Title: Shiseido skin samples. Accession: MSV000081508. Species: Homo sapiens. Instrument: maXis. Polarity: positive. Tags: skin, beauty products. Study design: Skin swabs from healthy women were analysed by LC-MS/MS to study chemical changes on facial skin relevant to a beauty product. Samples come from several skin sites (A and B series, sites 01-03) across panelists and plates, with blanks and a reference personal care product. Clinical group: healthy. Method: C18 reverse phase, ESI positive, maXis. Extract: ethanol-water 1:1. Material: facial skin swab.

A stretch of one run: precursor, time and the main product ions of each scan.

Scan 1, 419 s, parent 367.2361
111.116 / 77 | 157.924 / 73 | 194.916 / 100 | 251.080 / 68 | 285.163 / 59 | 301.051 / 74 | 319.151 / 68 | 324.330 / 62 | 330.964 / 62 | 333.286 / 62 | 344.170 / 63 | 345.181 / 97 | 365.264 / 78 | 365.289 / 98

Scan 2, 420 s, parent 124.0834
124.033 / 17 | 124.055 / 10 | 124.086 / 100 | 124.139 / 19

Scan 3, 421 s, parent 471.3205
281.258 / 63 | 289.215 / 57 | 350.189 / 72 | 353.265 / 55 | 391.273 / 72 | 398.341 / 79 | 398.688 / 73 | 428.959 / 99 | 437.333 / 74 | 451.242 / 61 | 456.386 / 71 | 463.273 / 100 | 468.417 / 59 | 469.302 / 62

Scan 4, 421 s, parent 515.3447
95.008 / 72 | 133.084 / 86 | 189.043 / 59 | 266.956 / 100 | 277.137 / 74 | 295.276 / 63 | 359.239 / 56 | 392.358 / 61 | 402.846 / 83 | 412.794 / 59 | 446.283 / 53 | 459.828 / 62 | 483.264 / 65 | 493.456 / 67

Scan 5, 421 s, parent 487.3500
89.061 / 24 | 125.097 / 18 | 145.080 / 20 | 155.140 / 17 | 251.082 / 23 | 273.010 / 22 | 339.096 / 22 | 365.301 / 22 | 417.826 / 20 | 429.343 / 23 | 441.731 / 23 | 457.967 / 28 | 485.111 / 100 | 485.255 / 48

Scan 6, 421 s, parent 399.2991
258.158 / 6 | 304.014 / 5 | 307.104 / 4 | 311.122 / 31 | 311.286 / 100 | 312.297 / 32 | 316.094 / 25 | 348.334 / 20 | 353.231 / 16 | 365.013 / 7 | 381.315 / 19 | 383.651 / 25 | 388.091 / 25 | 397.300 / 12

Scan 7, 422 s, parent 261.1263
95.089 / 10 | 203.896 / 9 | 251.903 / 7 | 261.129 / 100

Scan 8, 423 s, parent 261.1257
143.012 / 9 | 195.121 / 9 | 233.822 / 13 | 251.239 / 9 | 258.938 / 4 | 261.129 / 100

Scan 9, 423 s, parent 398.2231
149.023 / 100 | 150.026 / 12 | 167.031 / 8 | 226.059 / 6 | 233.071 / 7 | 233.121 / 20 | 240.101 / 26 | 266.077 / 27 | 267.083 / 22 | 268.095 / 16 | 296.128 / 19 | 297.130 / 8 | 314.139 / 7 | 369.186 / 8

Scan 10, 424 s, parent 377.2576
256.074 / 72 | 310.180 / 50 | 341.064 / 62 | 358.913 / 100 | 358.970 / 21 | 360.836 / 49 | 367.095 / 88 | 375.291 / 59

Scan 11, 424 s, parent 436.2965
152.036 / 8 | 170.047 / 8 | 180.063 / 6 | 195.116 / 5 | 284.914 / 7 | 288.921 / 5 | 303.218 / 6 | 350.073 / 6 | 363.811 / 7 | 375.308 / 5 | 385.896 / 7 | 417.353 / 9 | 431.336 / 4 | 436.299 / 100

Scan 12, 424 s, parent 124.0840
106.941 / 100 | 107.062 / 97

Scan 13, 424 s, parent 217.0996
115.003 / 96 | 165.953 / 26 | 169.972 / 100 | 174.975 / 84

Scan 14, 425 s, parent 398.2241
149.022 / 100 | 149.083 / 5 | 150.026 / 17 | 224.073 / 5 | 233.115 / 14 | 239.065 / 5 | 240.100 / 37 | 241.100 / 6 | 252.062 / 7 | 253.072 / 5 | 266.080 / 19 | 267.090 / 8 | 268.094 / 22 | 296.130 / 12

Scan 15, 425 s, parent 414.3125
102.055 / 10 | 130.049 / 38 | 148.035 / 4 | 148.060 / 100 | 149.060 / 4 | 197.087 / 6 | 204.015 / 4 | 229.081 / 5 | 267.268 / 8 | 268.273 / 5 | 347.865 / 5 | 353.271 / 9 | 396.307 / 5 | 402.857 / 8

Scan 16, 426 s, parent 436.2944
210.110 / 16 | 223.791 / 3 | 261.173 / 19 | 276.249 / 17 | 313.285 / 16 | 331.212 / 13 | 333.192 / 3 | 417.204 / 20 | 436.301 / 100

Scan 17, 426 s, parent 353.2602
204.009 / 17 | 240.901 / 55 | 253.185 / 13 | 277.098 / 28 | 290.895 / 55 | 311.199 / 43 | 326.916 / 56 | 329.998 / 66 | 331.294 / 100 | 335.281 / 60

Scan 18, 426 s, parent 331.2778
111.120 / 14 | 147.084 / 17 | 193.890 / 18 | 239.238 / 100 | 240.238 / 17 | 250.860 / 19 | 269.282 / 13 | 274.889 / 13 | 294.142 / 20 | 303.265 / 17 | 311.186 / 12 | 313.272 / 81 | 314.265 / 21 | 314.306 / 14

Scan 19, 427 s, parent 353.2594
90.050 / 48 | 119.061 / 52 | 126.943 / 25 | 143.105 / 61 | 171.099 / 18 | 260.086 / 55 | 294.733 / 19 | 308.899 / 58 | 310.106 / 51 | 321.687 / 69 | 327.709 / 12 | 329.300 / 35 | 331.297 / 100 | 344.237 / 58

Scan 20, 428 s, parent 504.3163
83.085 / 41 | 89.056 / 46 | 133.088 / 65 | 150.010 / 41 | 177.108 / 55 | 210.113 / 45 | 261.077 / 42 | 277.097 / 45 | 283.261 / 46 | 364.745 / 48 | 484.277 / 44 | 501.349 / 71 | 502.343 / 100 | 502.375 / 46

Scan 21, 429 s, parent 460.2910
133.085 / 55 | 177.108 / 56 | 178.126 / 43 | 189.041 / 69 | 210.116 / 46 | 212.912 / 43 | 233.067 / 100 | 286.126 / 43 | 419.223 / 49 | 449.310 / 60 | 457.288 / 70 | 457.790 / 64 | 458.295 / 60 | 458.323 / 44

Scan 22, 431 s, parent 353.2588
137.128 / 43 | 139.125 / 45 | 153.043 / 41 | 197.058 / 32 | 199.018 / 62 | 199.147 / 37 | 227.043 / 52 | 282.271 / 41 | 311.186 / 35 | 321.118 / 53 | 329.169 / 74 | 331.219 / 100 | 331.301 / 45 | 351.196 / 44

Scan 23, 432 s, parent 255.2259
95.084 / 17 | 115.077 / 20 | 123.113 / 27 | 139.111 / 17 | 149.132 / 33 | 157.123 / 16 | 158.121 / 15 | 163.148 / 19 | 167.142 / 21 | 171.137 / 19 | 199.169 / 21 | 219.213 / 44 | 220.211 / 37 | 237.221 / 100

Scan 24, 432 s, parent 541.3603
89.058 / 14 | 89.079 / 4 | 133.085 / 27 | 177.109 / 13 | 239.144 / 6 | 277.177 / 5 | 327.201 / 100 | 328.201 / 12 | 329.205 / 4 | 429.845 / 4 | 441.170 / 6 | 458.374 / 7 | 504.238 / 6 | 523.416 / 9

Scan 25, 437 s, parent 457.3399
115.072 / 10 | 184.885 / 11 | 263.046 / 7 | 265.255 / 11 | 283.263 / 8 | 315.221 / 12 | 316.169 / 10 | 366.341 / 11 | 371.296 / 6 | 435.229 / 9 | 441.328 / 10 | 454.420 / 3 | 455.332 / 100 | 455.374 / 12

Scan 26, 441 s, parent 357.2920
83.089 / 6 | 95.084 / 9 | 121.099 / 15 | 136.118 / 6 | 137.134 / 8 | 149.131 / 5 | 166.169 / 8 | 247.240 / 46 | 265.252 / 100 | 266.254 / 17 | 283.264 / 15 | 339.287 / 62 | 340.293 / 20 | 357.295 / 22

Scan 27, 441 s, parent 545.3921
89.071 / 32 | 161.119 / 28 | 189.094 / 29 | 199.166 / 34 | 277.093 / 28 | 283.258 / 100 | 297.277 / 43 | 311.291 / 59 | 339.219 / 29 | 376.266 / 27 | 394.814 / 27 | 397.213 / 27 | 449.243 / 28 | 529.346 / 36

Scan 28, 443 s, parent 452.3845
131.072 / 71 | 151.100 / 74 | 175.101 / 100 | 201.113 / 96 | 207.141 / 72 | 249.141 / 50 | 285.238 / 73 | 296.176 / 38 | 374.950 / 46 | 378.151 / 43 | 404.152 / 80 | 416.362 / 40 | 435.373 / 90 | 436.376 / 85

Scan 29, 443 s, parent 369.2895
174.133 / 7 | 184.884 / 33 | 201.016 / 10 | 252.150 / 21 | 281.106 / 20 | 296.289 / 16 | 322.262 / 17 | 324.328 / 34 | 343.168 / 21 | 344.937 / 26 | 351.832 / 20 | 359.250 / 25 | 367.206 / 18 | 367.278 / 100

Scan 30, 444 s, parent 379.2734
354.195 / 100 | 377.338 / 73

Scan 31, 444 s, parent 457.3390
110.101 / 12 | 141.090 / 15 | 176.025 / 11 | 177.131 / 13 | 264.117 / 14 | 280.004 / 13 | 313.293 / 20 | 321.152 / 16 | 335.172 / 19 | 359.297 / 17 | 409.054 / 12 | 419.105 / 13 | 431.333 / 18 | 455.329 / 100

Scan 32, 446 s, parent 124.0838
107.065 / 9 | 124.086 / 100

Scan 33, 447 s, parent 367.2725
177.003 / 68 | 181.123 / 65 | 186.218 / 85 | 231.892 / 81 | 307.254 / 92 | 325.219 / 81 | 326.304 / 100 | 342.178 / 92 | 342.826 / 86 | 343.366 / 49 | 343.412 / 26 | 347.086 / 61

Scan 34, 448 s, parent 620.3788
93.066 / 12 | 219.175 / 13 | 233.087 / 12 | 233.896 / 15 | 235.133 / 13 | 311.295 / 94 | 321.123 / 12 | 365.683 / 13 | 444.370 / 15 | 524.379 / 13 | 540.731 / 14 | 617.386 / 18 | 617.904 / 12 | 620.388 / 100

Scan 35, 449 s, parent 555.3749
85.101 / 57 | 235.207 / 29 | 257.244 / 29 | 309.287 / 29 | 310.281 / 33 | 311.293 / 100 | 312.309 / 43 | 314.177 / 31 | 458.816 / 28 | 475.249 / 37 | 477.232 / 28 | 488.153 / 29 | 488.796 / 38 | 553.835 / 29

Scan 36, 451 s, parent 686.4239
89.062 / 8 | 97.099 / 8 | 125.136 / 7 | 133.086 / 24 | 177.114 / 7 | 236.963 / 10 | 257.252 / 10 | 311.287 / 11 | 312.293 / 19 | 345.193 / 7 | 543.303 / 10 | 604.481 / 9 | 683.959 / 13 | 686.428 / 100

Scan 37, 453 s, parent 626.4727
133.084 / 7 | 135.096 / 3 | 139.147 / 2 | 283.262 / 100 | 284.264 / 23 | 310.286 / 2 | 311.289 / 3 | 381.239 / 3 | 530.765 / 3 | 537.125 / 2 | 609.466 / 14 | 610.456 / 5 | 612.465 / 2 | 626.481 / 47

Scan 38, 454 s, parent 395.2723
159.093 / 50 | 254.183 / 40 | 262.951 / 26 | 281.297 / 40 | 332.989 / 34 | 393.202 / 100 | 393.285 / 36

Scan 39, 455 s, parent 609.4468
89.057 / 15 | 215.130 / 26 | 254.140 / 13 | 259.155 / 17 | 283.261 / 100 | 298.305 / 14 | 311.285 / 16 | 356.998 / 13 | 371.147 / 13 | 371.225 / 13 | 420.815 / 18 | 447.759 / 16 | 606.390 / 28 | 607.470 / 21

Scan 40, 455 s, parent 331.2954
149.055 / 18 | 177.156 / 5 | 220.866 / 18 | 233.080 / 20 | 245.225 / 10 | 284.857 / 15 | 313.211 / 36 | 313.290 / 22 | 329.198 / 24 | 331.298 / 100

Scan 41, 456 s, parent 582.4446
151.145 / 6 | 166.089 / 5 | 177.113 / 6 | 195.120 / 4 | 221.134 / 7 | 239.153 / 6 | 283.261 / 100 | 284.265 / 26 | 301.205 / 5 | 309.284 / 7 | 371.227 / 5 | 525.261 / 5 | 565.430 / 36 | 566.438 / 9

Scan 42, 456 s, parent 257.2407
76.050 / 44 | 86.104 / 83 | 106.068 / 59 | 145.121 / 65 | 153.123 / 25 | 171.132 / 49 | 201.186 / 100 | 209.105 / 75 | 221.062 / 23 | 221.148 / 43 | 237.910 / 46 | 239.994 / 30 | 251.915 / 42 | 253.890 / 43

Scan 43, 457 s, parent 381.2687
185.138 / 67 | 197.093 / 79 | 197.132 / 33 | 214.258 / 100 | 297.197 / 56 | 332.855 / 39 | 379.293 / 51

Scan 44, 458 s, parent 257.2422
83.063 / 70 | 89.061 / 69 | 99.114 / 65 | 107.082 / 74 | 170.065 / 18 | 174.857 / 58 | 205.213 / 21 | 209.195 / 93 | 214.995 / 67 | 215.886 / 58 | 228.932 / 61 | 235.896 / 100 | 238.910 / 52 | 239.214 / 64

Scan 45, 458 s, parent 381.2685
228.833 / 40 | 263.035 / 39 | 333.242 / 11 | 333.957 / 14 | 334.742 / 15 | 334.997 / 16 | 335.110 / 17 | 340.952 / 14 | 379.285 / 100

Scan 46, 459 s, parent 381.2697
174.985 / 38 | 214.249 / 100 | 219.212 / 24 | 255.172 / 45 | 263.198 / 32 | 321.327 / 34 | 321.826 / 21 | 323.951 / 28 | 328.799 / 25 | 354.873 / 27 | 359.262 / 42 | 379.416 / 34

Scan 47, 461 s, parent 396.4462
95.084 / 86 | 97.101 / 78 | 132.103 / 53 | 228.286 / 62 | 248.902 / 77 | 296.296 / 76 | 306.294 / 53 | 344.778 / 46 | 352.846 / 49 | 354.297 / 100 | 379.315 / 37 | 379.343 / 49 | 381.313 / 27 | 394.207 / 43

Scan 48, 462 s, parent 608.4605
133.086 / 2 | 177.112 / 2 | 189.081 / 3 | 250.191 / 2 | 309.278 / 100 | 310.282 / 27 | 311.285 / 4 | 353.310 / 3 | 455.879 / 2 | 591.449 / 21 | 591.540 / 2 | 592.457 / 6 | 593.451 / 2 | 605.868 / 2

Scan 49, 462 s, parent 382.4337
136.119 / 39 | 185.011 / 40 | 191.003 / 30 | 195.051 / 38 | 201.154 / 40 | 203.023 / 30 | 214.249 / 100 | 215.255 / 28 | 218.891 / 57 | 232.048 / 48 | 243.990 / 34 | 285.114 / 30 | 335.145 / 30 | 357.194 / 48

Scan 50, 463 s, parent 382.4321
149.067 / 31 | 174.993 / 39 | 214.253 / 100 | 217.042 / 30 | 228.031 / 28 | 327.232 / 31 | 336.834 / 33 | 340.196 / 27 | 357.193 / 53 | 358.208 / 50 | 359.194 / 52 | 361.187 / 28 | 363.211 / 32 | 375.237 / 33

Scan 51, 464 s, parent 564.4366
188.098 / 5 | 203.060 / 5 | 283.259 / 7 | 309.278 / 100 | 310.280 / 26 | 311.286 / 6 | 485.380 / 6 | 518.224 / 4 | 547.421 / 13 | 548.425 / 6 | 561.348 / 4 | 561.401 / 4 | 561.872 / 4 | 564.442 / 35

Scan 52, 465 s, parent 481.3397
207.021 / 43 | 212.050 / 51 | 227.199 / 42 | 265.251 / 43 | 289.153 / 57 | 333.091 / 44 | 457.121 / 81 | 459.264 / 46 | 464.224 / 42 | 465.291 / 49 | 468.079 / 51 | 472.266 / 50 | 479.328 / 100 | 479.359 / 48

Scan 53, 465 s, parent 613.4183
105.090 / 3 | 167.141 / 4 | 199.164 / 4 | 238.073 / 4 | 245.225 / 4 | 270.247 / 4 | 327.288 / 3 | 447.253 / 3 | 470.779 / 4 | 487.778 / 4 | 569.842 / 3 | 592.749 / 4 | 611.394 / 4 | 613.427 / 100

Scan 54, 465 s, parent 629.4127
163.153 / 45 | 220.116 / 25 | 257.137 / 26 | 284.828 / 26 | 339.322 / 36 | 375.194 / 26 | 419.372 / 22 | 431.841 / 22 | 492.929 / 26 | 595.409 / 22 | 626.477 / 28 | 627.389 / 61 | 627.431 / 100 | 627.620 / 24

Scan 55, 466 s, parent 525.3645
151.111 / 11 | 156.986 / 9 | 224.099 / 9 | 307.232 / 11 | 311.288 / 8 | 338.310 / 8 | 366.837 / 8 | 383.275 / 10 | 475.226 / 9 | 510.150 / 9 | 522.497 / 8 | 523.165 / 8 | 523.364 / 100 | 523.661 / 8

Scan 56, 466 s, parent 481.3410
109.106 / 50 | 133.115 / 63 | 204.993 / 60 | 222.901 / 55 | 223.904 / 63 | 284.815 / 66 | 290.803 / 48 | 306.914 / 61 | 309.076 / 41 | 328.763 / 35 | 418.815 / 45 | 457.724 / 49 | 463.405 / 71 | 479.335 / 100

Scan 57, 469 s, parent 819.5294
177.113 / 1 | 344.004 / 1 | 495.279 / 1 | 560.362 / 1 | 560.827 / 2 | 668.490 / 1 | 702.386 / 1 | 758.455 / 2 | 772.966 / 1 | 789.515 / 2 | 793.598 / 1 | 816.601 / 2 | 817.766 / 1 | 819.541 / 100

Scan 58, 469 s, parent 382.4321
214.252 / 100 | 227.070 / 30 | 337.088 / 6 | 340.192 / 22 | 353.224 / 29 | 363.801 / 21 | 366.214 / 7 | 378.976 / 26 | 380.448 / 12

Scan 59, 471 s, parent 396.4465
80.929 / 42 | 117.091 / 60 | 119.084 / 98 | 179.009 / 86 | 181.081 / 46 | 214.253 / 87 | 228.267 / 100 | 318.978 / 49 | 321.286 / 63 | 352.349 / 56 | 354.170 / 71 | 367.197 / 66 | 372.214 / 41 | 394.214 / 41

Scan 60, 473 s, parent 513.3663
177.016 / 3 | 195.136 / 3 | 195.939 / 2 | 215.223 / 3 | 217.069 / 3 | 338.998 / 2 | 364.833 / 5 | 403.235 / 3 | 453.822 / 3 | 472.250 / 3 | 495.390 / 3 | 510.368 / 3 | 510.415 / 4 | 513.371 / 100

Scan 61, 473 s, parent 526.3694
159.114 / 49 | 224.158 / 54 | 272.962 / 47 | 283.171 / 56 | 284.178 / 54 | 287.888 / 51 | 311.299 / 100 | 337.288 / 62 | 388.850 / 44 | 428.066 / 54 | 435.230 / 55 | 486.686 / 54 | 501.063 / 43 | 506.177 / 43

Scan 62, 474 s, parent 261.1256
230.868 / 8 | 261.129 / 100

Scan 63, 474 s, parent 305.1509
209.982 / 6 | 244.919 / 7 | 281.900 / 7 | 283.169 / 10 | 287.244 / 6 | 295.937 / 5 | 303.141 / 7 | 303.178 / 2 | 305.155 / 100

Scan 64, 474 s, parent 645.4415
149.073 / 2 | 177.115 / 3 | 199.056 / 3 | 211.151 / 4 | 253.135 / 3 | 391.308 / 3 | 474.784 / 3 | 499.318 / 3 | 537.275 / 3 | 612.378 / 2 | 624.778 / 2 | 637.446 / 2 | 642.449 / 4 | 643.438 / 100

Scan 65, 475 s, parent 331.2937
111.112 / 84 | 200.084 / 100 | 262.867 / 64 | 278.192 / 21 | 284.814 / 41 | 308.892 / 57 | 314.206 / 69 | 315.294 / 31

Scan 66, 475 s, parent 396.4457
83.021 / 43 | 151.099 / 39 | 177.163 / 46 | 214.257 / 56 | 228.267 / 100 | 228.971 / 31 | 239.082 / 39 | 310.985 / 29 | 325.327 / 32 | 394.198 / 19

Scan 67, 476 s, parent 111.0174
90.507 / 14 | 97.009 / 11 | 99.512 / 100 | 100.509 / 27 | 101.508 / 7 | 108.516 / 35 | 109.515 / 33

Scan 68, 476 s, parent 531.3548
117.091 / 4 | 173.126 / 3 | 199.122 / 5 | 247.077 / 3 | 259.163 / 4 | 265.069 / 5 | 283.173 / 5 | 295.090 / 4 | 337.267 / 7 | 489.807 / 3 | 513.228 / 4 | 528.404 / 4 | 529.408 / 53 | 531.361 / 100

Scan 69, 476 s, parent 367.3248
85.102 / 59 | 133.099 / 71 | 145.100 / 100 | 187.142 / 36 | 199.151 / 56 | 200.150 / 81 | 221.230 / 45 | 262.261 / 36 | 300.894 / 56 | 316.824 / 41 | 340.826 / 44 | 365.262 / 63 | 365.413 / 55

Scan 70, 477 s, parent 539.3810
109.083 / 86 | 115.113 / 57 | 162.908 / 77 | 258.964 / 75 | 293.048 / 97 | 311.299 / 87 | 317.077 / 49 | 355.987 / 60 | 395.469 / 61 | 409.039 / 51 | 441.220 / 60 | 537.336 / 73 | 537.376 / 100 | 537.418 / 72

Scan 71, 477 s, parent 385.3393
123.118 / 27 | 179.134 / 23 | 214.253 / 32 | 231.173 / 20 | 233.230 / 23 | 247.241 / 25 | 255.206 / 31 | 256.215 / 27 | 259.235 / 24 | 273.228 / 35 | 303.292 / 18 | 338.343 / 20 | 367.337 / 100 | 385.343 / 33

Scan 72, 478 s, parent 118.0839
99.055 / 15 | 118.088 / 100

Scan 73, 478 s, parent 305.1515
201.035 / 7 | 235.897 / 7 | 258.882 / 9 | 263.895 / 10 | 301.152 / 5 | 303.184 / 5 | 303.219 / 13 | 305.156 / 100

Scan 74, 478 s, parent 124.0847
123.091 / 7 | 123.897 / 2 | 123.966 / 5 | 124.033 / 17 | 124.085 / 100 | 124.112 / 7 | 124.127 / 7

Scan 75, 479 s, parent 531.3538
201.043 / 12 | 245.176 / 13 | 289.061 / 13 | 296.159 / 8 | 345.104 / 14 | 346.851 / 7 | 396.765 / 11 | 427.909 / 11 | 474.777 / 12 | 516.722 / 11 | 528.395 / 12 | 529.403 / 100 | 529.469 / 15

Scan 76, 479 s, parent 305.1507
115.071 / 73 | 163.909 / 59 | 236.005 / 97 | 261.891 / 100 | 262.888 / 71 | 263.884 / 71

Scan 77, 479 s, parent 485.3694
90.975 / 61 | 132.991 / 81 | 184.889 / 72 | 222.913 / 41 | 242.844 / 70 | 283.221 / 92 | 304.180 / 54 | 313.275 / 66 | 324.802 / 100 | 342.786 / 79 | 427.309 / 88 | 445.327 / 57 | 468.703 / 41 | 483.359 / 74

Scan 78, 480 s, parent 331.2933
95.013 / 25 | 134.945 / 100 | 162.909 / 73 | 187.154 / 93 | 200.880 / 36 | 232.890 / 70 | 276.878 / 47 | 293.932 / 61 | 295.286 / 74 | 312.873 / 50 | 313.293 / 54 | 314.293 / 48 | 329.197 / 90

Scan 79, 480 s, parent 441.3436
133.080 / 96 | 178.994 / 68 | 203.061 / 61 | 219.178 / 100 | 294.938 / 63 | 313.297 / 67 | 345.190 / 68 | 351.040 / 77 | 414.736 / 42 | 417.287 / 34 | 423.012 / 70 | 439.229 / 60

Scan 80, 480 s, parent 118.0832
117.035 / 16 | 117.957 / 15 | 118.086 / 100

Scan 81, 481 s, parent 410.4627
240.882 / 8 | 242.283 / 19 | 312.939 / 6 | 330.820 / 7 | 338.339 / 5 | 381.828 / 8 | 387.853 / 8 | 406.852 / 8 | 410.469 / 100

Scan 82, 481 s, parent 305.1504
162.904 / 54 | 240.878 / 100 | 241.971 / 70 | 263.182 / 80 | 263.891 / 46 | 270.846 / 78 | 303.140 / 55

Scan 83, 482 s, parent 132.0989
86.100 / 100 | 98.960 / 32 | 105.053 / 9 | 111.020 / 48 | 113.957 / 26 | 115.964 / 54 | 117.959 / 68 | 118.968 / 39 | 119.125 / 40 | 120.027 / 43 | 121.020 / 50

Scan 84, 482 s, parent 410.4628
214.251 / 100 | 216.786 / 44 | 243.283 / 33 | 251.793 / 50 | 312.807 / 60 | 341.045 / 50 | 346.832 / 36 | 362.352 / 66 | 365.781 / 33 | 370.973 / 39 | 393.839 / 47 | 402.465 / 39 | 408.017 / 35

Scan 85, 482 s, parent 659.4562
136.060 / 7 | 241.195 / 6 | 291.147 / 8 | 340.876 / 8 | 354.926 / 6 | 363.319 / 5 | 375.194 / 6 | 432.870 / 6 | 494.921 / 6 | 581.607 / 6 | 656.424 / 10 | 656.475 / 6 | 657.852 / 9 | 659.465 / 100

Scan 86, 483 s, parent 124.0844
83.055 / 4 | 124.087 / 100

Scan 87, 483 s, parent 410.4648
132.986 / 8 | 229.283 / 8 | 242.275 / 7 | 297.827 / 4 | 380.834 / 6 | 385.785 / 5 | 410.469 / 100

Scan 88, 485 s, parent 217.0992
153.935 / 100 | 188.096 / 77 | 189.959 / 57

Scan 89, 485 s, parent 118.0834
118.085 / 100

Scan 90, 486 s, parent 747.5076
217.111 / 22 | 231.158 / 22 | 276.196 / 28 | 284.226 / 29 | 309.272 / 29 | 312.295 / 38 | 348.822 / 25 | 517.313 / 20 | 538.295 / 26 | 553.399 / 22 | 621.096 / 23 | 647.439 / 51 | 729.097 / 26 | 745.505 / 100

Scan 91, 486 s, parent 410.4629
157.001 / 90 | 178.896 / 77 | 228.273 / 54 | 229.262 / 58 | 242.274 / 69 | 296.089 / 74 | 301.286 / 87 | 334.750 / 100 | 367.872 / 70 | 395.364 / 58
